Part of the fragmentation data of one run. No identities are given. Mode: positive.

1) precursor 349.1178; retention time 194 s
99.049 4
110.068 3
120.085 12
130.072 4
158.122 38
161.098 3
165.020 4
192.066 14
212.069 10
240.066 64
241.070 28
242.076 5
321.136 3
349.116 100

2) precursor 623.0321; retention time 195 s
289.942 7
331.953 12
351.960 7
393.970 24
413.978 14
415.972 16
455.987 20
475.993 24
477.988 38
478.987 6
540.006 100
541.009 12
558.017 32
623.031 99

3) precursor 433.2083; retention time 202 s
120.084 22
132.085 22
143.047 21
159.087 100
160.095 14
162.023 16
169.077 21
177.104 20
179.050 29
187.087 15
202.127 31
233.056 20
274.118 44
287.141 29

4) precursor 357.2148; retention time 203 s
99.045 9
115.044 11
123.119 11
133.050 6
136.078 7
145.053 7
148.065 7
159.068 19
199.180 9
202.106 49
216.124 100
217.126 13
242.141 6
245.156 6

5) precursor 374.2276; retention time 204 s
135.119 6
146.119 13
156.104 23
171.067 6
178.055 9
183.111 7
184.100 5
185.070 6
201.123 78
202.126 16
205.128 5
213.067 100
214.072 15
269.089 5

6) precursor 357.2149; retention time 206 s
99.049 17
123.122 25
143.093 17
159.066 29
180.073 17
195.111 13
202.108 69
203.119 11
216.124 100
217.125 14
228.125 14
229.118 11
305.116 14
324.221 18

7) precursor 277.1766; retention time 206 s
111.061 9
120.083 18
123.116 9
137.060 8
144.067 7
145.055 8
158.054 7
165.024 7
185.013 8
202.084 7
202.107 7
220.061 8
222.993 7
277.177 100

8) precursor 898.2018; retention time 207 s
277.177 100
278.181 14
279.180 2
644.012 10

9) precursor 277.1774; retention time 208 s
119.093 3
120.083 7
121.024 3
136.083 3
145.052 5
155.090 3
166.051 23
178.052 25
191.022 3
202.109 7
234.117 8
250.020 3
260.174 3
277.178 100

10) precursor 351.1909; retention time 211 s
100.119 2
105.075 2
114.130 2
117.062 2
120.086 6
132.084 46
133.088 3
135.083 3
173.097 2
178.123 2
192.104 100
193.106 14
214.049 2
320.076 4

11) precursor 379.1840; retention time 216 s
95.090 5
164.037 4
166.053 27
178.053 40
179.055 6
192.064 3
220.098 100
221.105 18
232.166 5
234.113 93
235.117 17
236.117 4
263.125 4
287.050 3

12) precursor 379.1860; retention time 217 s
121.107 3
123.121 6
149.135 4
166.052 10
178.051 19
179.055 4
192.069 6
220.064 12
220.098 100
221.104 15
222.084 6
232.060 4
234.113 51
235.118 6

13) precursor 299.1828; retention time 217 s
99.054 7
102.099 9
108.094 7
123.125 6
204.906 6
207.159 6
213.054 6
239.063 10
257.079 7
275.081 20
281.165 6
283.238 10
290.064 7
299.183 100

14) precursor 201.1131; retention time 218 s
95.092 100
96.096 7
104.068 8
105.079 8
106.084 8
109.033 7
109.068 20
109.105 36
119.091 20
131.054 7
133.078 12
137.102 13
145.070 7
157.073 7

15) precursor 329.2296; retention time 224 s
133.053 15
145.049 9
154.126 13
159.058 13
160.070 12
184.171 27
185.175 11
186.053 10
201.068 12
202.116 11
213.067 10
311.213 10
321.104 9
329.231 100

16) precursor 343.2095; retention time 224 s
105.076 9
113.064 11
121.106 13
130.124 12
135.119 10
159.120 11
179.055 11
198.188 45
199.151 9
202.103 9
220.077 10
266.083 78
280.102 11
343.207 100

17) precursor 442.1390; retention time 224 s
102.099 5
117.037 11
145.031 13
177.056 57
178.059 9
185.098 5
216.119 4
223.107 4
265.157 4
284.186 6
318.086 7
365.182 4
411.122 100
412.125 24

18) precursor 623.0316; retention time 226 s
289.945 7
331.954 14
351.960 9
393.970 24
413.976 13
415.971 15
455.985 19
457.982 7
475.991 24
477.990 42
540.006 100
541.010 10
558.016 35
623.032 88

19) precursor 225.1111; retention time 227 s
145.109 1
170.064 2
171.053 2
179.062 100
180.066 15
181.077 18
182.082 5
196.089 5
197.072 20
207.057 29
208.060 6

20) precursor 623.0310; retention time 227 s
289.943 6
331.953 13
351.960 10
393.970 23
413.976 13
415.971 13
455.985 21
457.982 6
475.992 22
477.989 38
540.005 100
541.010 11
558.016 31
623.032 83

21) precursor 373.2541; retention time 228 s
121.103 7
157.001 8
165.047 7
173.079 7
196.131 19
204.973 7
245.014 7
257.063 7
291.101 6
308.075 7
316.024 7
331.956 6
355.250 8
373.257 100

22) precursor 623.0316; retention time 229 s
289.942 7
331.952 13
351.959 10
393.970 23
413.975 15
415.971 14
455.986 23
457.982 7
475.992 24
477.989 38
540.005 100
541.009 12
558.016 33
623.032 92

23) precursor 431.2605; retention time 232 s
153.095 4
173.133 4
184.171 10
185.172 5
217.109 7
221.115 4
231.085 23
253.207 5
270.205 11
395.237 7
396.244 6
413.250 62
414.250 17
431.260 100

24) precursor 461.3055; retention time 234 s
119.089 9
133.102 7
145.105 11
163.110 7
177.056 7
177.131 7
189.129 13
231.140 7
252.192 7
255.143 7
258.174 7
261.130 7
270.205 12
461.308 100

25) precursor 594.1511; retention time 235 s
119.052 5
147.047 45
214.049 4
231.076 58
232.080 10
245.044 12
273.181 5
287.055 31
336.083 14
337.085 4
364.081 100
365.084 20
553.280 4
557.285 4

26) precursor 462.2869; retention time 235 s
105.075 7
119.091 9
121.104 6
159.112 6
173.139 7
205.122 7
213.117 6
216.121 6
252.200 7
270.204 11
321.137 6
331.055 6
383.219 6
462.286 100

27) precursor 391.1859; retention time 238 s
164.035 7
165.024 7
166.050 8
178.052 92
192.066 23
193.066 5
194.044 5
201.127 4
222.038 7
232.100 10
234.114 100
235.116 7
250.106 10
278.103 10

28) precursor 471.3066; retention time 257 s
102.097 20
109.069 19
121.104 14
123.122 30
145.097 15
202.109 86
216.121 16
258.170 16
283.201 16
284.182 16
324.218 79
331.189 21
371.218 100
471.307 76

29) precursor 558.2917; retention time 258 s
116.114 3
249.112 3
273.098 4
380.254 3
396.154 3
408.239 42
409.241 9
426.248 100
427.249 30
428.258 3
495.278 3
513.319 5
515.351 4
555.300 3

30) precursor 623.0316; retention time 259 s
289.943 7
331.953 11
351.959 8
393.970 21
413.976 16
415.970 13
455.987 22
457.985 8
475.993 22
477.989 38
540.006 100
541.009 11
558.018 32
623.033 93

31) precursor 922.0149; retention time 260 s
181.129 10
237.098 6
245.136 6
261.055 7
343.109 6
399.236 7
401.161 6
453.190 7
478.014 6
508.154 6
659.384 8
789.996 6
790.950 6
922.018 100

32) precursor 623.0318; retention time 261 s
331.953 11
351.960 7
393.971 20
395.966 6
413.976 15
415.971 12
455.987 18
457.984 6
475.993 23
477.988 39
540.006 100
541.009 12
558.017 31
623.032 96

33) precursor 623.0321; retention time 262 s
289.944 5
331.952 12
351.959 8
393.969 20
413.976 14
415.972 11
455.985 16
457.981 6
475.992 19
477.988 35
540.006 97
541.008 12
558.016 32
623.032 100

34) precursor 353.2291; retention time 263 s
95.092 10
141.023 7
157.089 7
158.054 7
159.105 6
163.112 7
202.108 7
210.191 7
214.051 6
217.073 8
224.058 11
229.056 7
351.210 8
353.229 100

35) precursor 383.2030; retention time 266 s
151.077 20
153.054 37
167.070 8
196.101 10
202.111 7
207.106 12
209.049 10
209.087 8
210.086 100
211.098 10
221.076 9
239.091 12
283.115 13
349.199 9

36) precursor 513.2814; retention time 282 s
145.100 3
199.152 4
219.137 3
329.175 5
337.659 3
387.213 55
388.217 9
451.290 3
455.270 9
456.276 5
480.283 4
497.275 3
511.304 4
513.284 100

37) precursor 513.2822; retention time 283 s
170.116 9
171.114 6
183.119 8
184.072 11
185.137 7
205.155 7
211.061 8
279.118 6
387.215 45
388.222 11
453.293 6
455.272 10
511.262 8
513.280 100

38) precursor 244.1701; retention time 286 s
146.063 1
158.063 1
159.071 36
160.075 4
161.075 1
172.078 15
173.086 4
174.090 1
177.038 1
186.096 1
244.170 100

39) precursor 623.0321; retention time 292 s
289.944 8
331.953 12
351.958 9
393.969 22
413.976 12
415.971 15
455.986 22
457.982 7
475.993 22
477.988 38
540.005 100
541.010 11
558.016 35
623.032 91

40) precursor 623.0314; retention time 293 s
289.943 7
331.952 12
351.958 8
393.970 21
395.966 6
413.976 13
415.972 14
455.987 22
475.992 21
477.989 35
540.006 100
541.009 13
558.016 32
623.032 92

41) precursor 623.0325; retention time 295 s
289.944 5
331.954 11
351.960 9
393.971 21
413.977 14
415.972 11
455.986 21
457.984 5
475.993 21
477.989 37
540.006 100
541.008 12
558.017 34
623.032 98

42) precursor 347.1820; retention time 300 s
103.061 4
107.095 4
138.095 4
148.047 4
161.093 5
175.115 5
202.103 7
207.099 24
208.105 5
247.102 8
285.112 4
319.147 6
331.198 5
347.181 100

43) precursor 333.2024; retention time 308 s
99.045 3
119.092 3
120.085 3
133.101 4
134.018 3
145.053 4
163.115 3
195.044 4
209.085 3
225.084 4
229.162 4
249.088 3
251.129 3
333.201 100

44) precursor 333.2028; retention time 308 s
149.136 4
159.119 3
161.101 4
175.031 4
189.046 4
229.116 4
231.056 3
232.061 5
235.064 4
242.161 4
293.136 4
315.200 4
317.202 5
333.200 100

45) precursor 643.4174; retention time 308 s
333.202 100
334.206 19
335.217 11
336.222 1

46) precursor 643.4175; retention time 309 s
331.187 2
333.203 100
334.205 20
335.218 19
336.225 3

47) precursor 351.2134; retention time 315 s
102.096 4
147.047 3
151.076 4
165.043 4
182.013 4
207.102 5
211.096 11
233.071 5
261.121 4
263.085 5
265.138 6
275.125 4
289.063 4
351.212 100

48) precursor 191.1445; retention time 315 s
103.059 11
105.077 7
107.054 100
108.058 13
121.070 49
122.073 5
131.052 8
132.060 10
133.071 11
135.081 7
145.070 7
146.075 17
149.099 6
161.097 6

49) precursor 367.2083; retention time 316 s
105.076 2
107.089 2
154.124 5
205.121 4
207.101 100
208.103 9
221.116 21
224.128 8
237.105 3
242.137 3
267.121 2
279.119 6
317.201 4
333.203 12

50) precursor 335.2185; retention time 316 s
131.093 6
134.106 5
136.056 12
181.127 6
190.155 6
191.165 6
202.108 13
213.084 6
213.164 5
222.031 6
225.109 9
277.072 5
333.207 17
335.220 100

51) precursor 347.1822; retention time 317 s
95.092 3
117.078 4
137.134 4
139.100 4
146.056 6
193.042 5
229.075 3
231.054 4
231.088 4
247.088 6
261.108 29
272.016 3
285.179 3
347.182 100

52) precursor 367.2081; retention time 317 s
135.083 5
170.120 5
205.127 5
207.101 100
208.104 12
221.117 6
224.128 6
227.079 4
233.116 7
235.136 3
245.075 3
247.089 3
279.121 8
333.199 10

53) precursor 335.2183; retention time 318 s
138.051 4
176.147 4
179.111 6
190.131 9
243.096 4
253.152 5
279.184 4
314.144 4
317.200 7
324.222 4
333.093 4
333.162 6
333.203 100
335.217 69

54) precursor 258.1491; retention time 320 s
111.048 5
121.033 81
121.108 4
122.035 14
133.069 11
147.087 10
149.063 100
149.092 4
150.067 11
161.099 5
175.109 11
175.129 6
202.099 5
217.119 5

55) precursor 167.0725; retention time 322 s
95.055 47
96.060 4
105.078 2
111.049 14
112.054 2
121.033 100
122.037 10
123.047 10
139.042 4
149.063 14
150.067 2

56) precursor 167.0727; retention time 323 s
95.055 44
96.057 9
97.061 2
110.042 1
111.049 22
115.055 2
121.033 100
122.037 8
123.048 43
139.044 4
140.080 1
149.062 9
150.066 1
151.077 10

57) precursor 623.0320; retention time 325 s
289.943 7
331.953 13
351.960 9
393.970 24
413.975 15
415.973 13
455.986 19
457.984 7
475.993 25
477.989 41
540.006 99
541.008 13
558.018 34
623.031 100

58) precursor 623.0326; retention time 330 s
289.946 8
318.298 9
331.953 11
393.969 20
413.975 14
415.971 13
455.988 21
457.984 6
475.994 20
477.990 39
540.006 94
541.008 13
558.017 35
623.032 100

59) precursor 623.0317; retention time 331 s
290.927 6
318.300 6
331.953 12
351.959 11
393.969 22
413.976 14
415.973 13
455.988 20
475.992 22
477.989 37
540.006 100
541.011 12
558.018 32
623.032 94

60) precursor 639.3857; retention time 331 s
96.094 7
121.106 7
135.120 7
213.067 6
256.169 11
282.281 11
300.290 14
318.300 72
319.303 15
331.186 100
332.192 30
333.205 25
335.219 83
465.242 12

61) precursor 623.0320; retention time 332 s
289.944 7
318.300 7
331.954 9
351.960 9
393.970 22
413.976 15
415.972 11
455.987 18
475.994 19
477.989 37
540.006 95
541.010 11
558.017 34
623.032 100

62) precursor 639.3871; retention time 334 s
331.188 100
332.190 21
333.195 4
335.220 11
337.268 2
365.170 1

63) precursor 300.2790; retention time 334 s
107.094 7
140.147 100
141.146 16
202.097 8
207.217 9
208.172 6
235.169 12
260.162 16
261.180 8
264.235 7
275.200 12
282.318 9
284.288 8
298.309 31

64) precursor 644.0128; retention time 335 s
142.052 1
221.038 1
240.168 2
279.233 2
331.187 100
332.191 23
333.204 9
334.207 2
335.221 55
336.227 6
337.225 2
602.028 1
641.256 2
644.018 4

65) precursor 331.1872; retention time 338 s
95.093 84
105.075 84
106.070 36
107.060 30
107.094 32
109.014 27
131.077 27
144.096 34
153.129 35
175.116 35
195.134 29
210.127 32
275.119 38
331.186 100

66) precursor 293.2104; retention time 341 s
95.053 10
95.093 8
99.049 7
102.092 9
105.080 8
107.053 8
109.105 15
121.106 17
165.130 7
185.087 12
213.161 11
216.158 7
223.132 12
293.212 100

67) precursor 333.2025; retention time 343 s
116.110 4
123.049 5
147.027 4
154.025 3
157.111 3
164.110 3
165.008 3
193.147 4
220.882 3
248.186 5
305.144 3
325.984 4
331.195 5
333.203 100

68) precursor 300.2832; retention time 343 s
107.089 8
140.146 50
197.099 5
202.105 6
209.156 14
235.167 13
252.267 41
253.266 5
264.240 4
264.268 33
282.278 100
283.283 37
298.212 11
298.308 9

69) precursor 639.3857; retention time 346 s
331.187 100
332.190 21
333.201 17
334.206 2
383.171 1

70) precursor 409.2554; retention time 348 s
131.089 8
133.068 10
156.042 16
169.050 52
183.066 21
197.078 8
225.108 10
255.209 10
276.228 12
280.162 38
281.136 100
282.136 13
321.170 25
322.162 11

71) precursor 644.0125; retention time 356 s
175.119 7
192.067 9
248.131 9
333.205 100
334.204 38
335.216 13
349.191 14
351.199 9
357.047 8
367.176 14
368.182 9
433.222 8
545.338 9
583.333 8

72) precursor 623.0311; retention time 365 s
289.944 6
331.953 10
351.959 8
373.962 6
393.971 22
413.977 13
415.970 16
455.988 21
475.994 22
477.990 42
540.006 100
541.010 11
558.017 34
623.032 94

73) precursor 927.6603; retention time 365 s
317.182 11
335.187 56
336.192 12
337.190 5
341.210 5
353.200 100
354.204 24
355.196 4
371.208 15
595.399 8
596.404 7
613.423 10
614.410 8
631.428 8

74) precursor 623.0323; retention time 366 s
289.942 6
331.954 13
351.958 10
393.970 22
413.978 13
415.970 15
455.988 19
457.984 7
475.993 19
477.989 39
540.006 100
541.010 10
558.016 27
623.033 87

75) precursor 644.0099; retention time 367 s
135.080 10
152.086 2
153.094 1
189.129 5
206.129 100
207.129 3
223.132 3
247.131 5
331.185 3
333.203 10
334.208 2
335.218 42
336.221 2
351.180 2

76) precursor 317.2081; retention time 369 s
121.104 7
124.118 7
135.087 10
185.099 9
185.137 6
205.139 6
206.048 6
215.150 7
242.129 7
253.155 6
257.075 5
301.218 8
314.284 7
317.207 100

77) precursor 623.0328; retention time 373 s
289.943 5
331.955 8
351.962 8
393.970 19
413.977 13
415.973 12
455.986 18
457.983 7
475.994 16
477.989 33
540.006 84
541.008 10
558.016 29
623.032 100

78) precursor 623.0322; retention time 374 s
289.943 6
331.955 10
351.961 8
393.970 18
413.976 12
415.971 15
455.988 17
457.984 7
475.992 20
477.989 38
540.006 94
541.006 12
558.016 34
623.032 100

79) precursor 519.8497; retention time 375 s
118.127 14
184.077 19
184.172 17
212.165 71
214.122 9
269.185 100
270.190 14
282.181 10
299.173 24
340.261 22
356.193 22
368.255 36
369.257 10
441.277 9

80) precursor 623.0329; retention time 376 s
287.947 6
331.954 12
351.960 9
393.968 20
413.976 13
415.974 13
455.987 20
457.981 6
475.992 18
477.988 42
540.006 100
541.009 14
558.017 33
623.032 94

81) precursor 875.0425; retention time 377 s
184.072 20
296.197 23
300.155 45
381.250 32
413.239 64
498.288 27
512.307 100
513.308 26
523.325 22
608.374 25
612.407 57
613.410 19
725.412 23
839.543 22

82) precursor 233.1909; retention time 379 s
107.054 100
108.057 5
119.088 3
121.037 4
121.067 8
135.083 41
136.083 7
149.101 7
163.081 3
163.113 10
164.117 6
165.099 3
176.118 3
217.132 3

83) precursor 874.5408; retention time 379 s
184.076 100
296.194 24
300.158 35
381.251 32
399.225 46
413.245 26
498.290 89
512.307 51
513.312 25
612.404 47
613.411 25
725.411 27
736.455 25
839.536 27

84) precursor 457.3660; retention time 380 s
109.104 7
119.092 7
121.107 7
135.117 6
147.121 9
175.116 8
177.165 6
187.148 7
189.169 7
221.190 6
257.222 6
303.230 11
455.309 11
457.365 100

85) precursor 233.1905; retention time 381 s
95.054 1
107.054 100
108.057 8
121.071 6
135.084 31
136.086 4
149.098 3
163.114 21
164.117 3

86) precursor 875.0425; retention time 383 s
184.077 44
296.194 24
300.153 33
381.250 22
413.237 61
498.290 100
499.295 22
509.311 23
523.314 20
608.383 24
612.404 55
725.424 53
736.432 22
839.530 27

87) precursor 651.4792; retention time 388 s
166.098 14
177.127 62
178.131 5
195.100 12
195.138 14
207.099 19
221.119 5
235.129 6
319.226 14
337.233 100
338.236 21
339.190 8
339.239 6
341.203 5

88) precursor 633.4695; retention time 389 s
207.100 20
208.103 2
317.209 1
319.224 100
320.227 20
321.229 2
335.190 1
337.234 5
338.238 1
341.206 6
353.199 3

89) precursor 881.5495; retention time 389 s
296.197 14
300.155 34
381.246 22
412.253 16
413.239 47
498.287 28
512.308 100
513.309 22
608.377 21
612.409 43
613.406 17
725.422 19
739.438 30
839.532 23

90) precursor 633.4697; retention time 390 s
197.130 2
199.109 3
207.100 20
208.104 3
209.121 2
270.144 3
282.180 2
319.224 100
320.226 18
321.229 2
337.234 6
341.206 13
353.198 6
355.195 3

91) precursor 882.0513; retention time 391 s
184.076 52
296.200 23
300.158 62
381.247 41
413.237 73
414.246 19
498.296 42
512.307 100
513.304 37
523.327 20
608.379 19
612.411 47
739.435 26
740.445 20

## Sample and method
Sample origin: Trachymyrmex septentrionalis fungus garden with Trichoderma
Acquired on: impact
Preparation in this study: DCM:MeOH 2:1 extraction; UltiMate 3000 UPLC, Kinetex 1.7 um C18 column (50x2.1 mm), Maxis Q-TOF (Bruker) ESI positive MS/MS.
Run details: material: fungus garden; extract: dichloromethane-methanol 2:1
Dataset: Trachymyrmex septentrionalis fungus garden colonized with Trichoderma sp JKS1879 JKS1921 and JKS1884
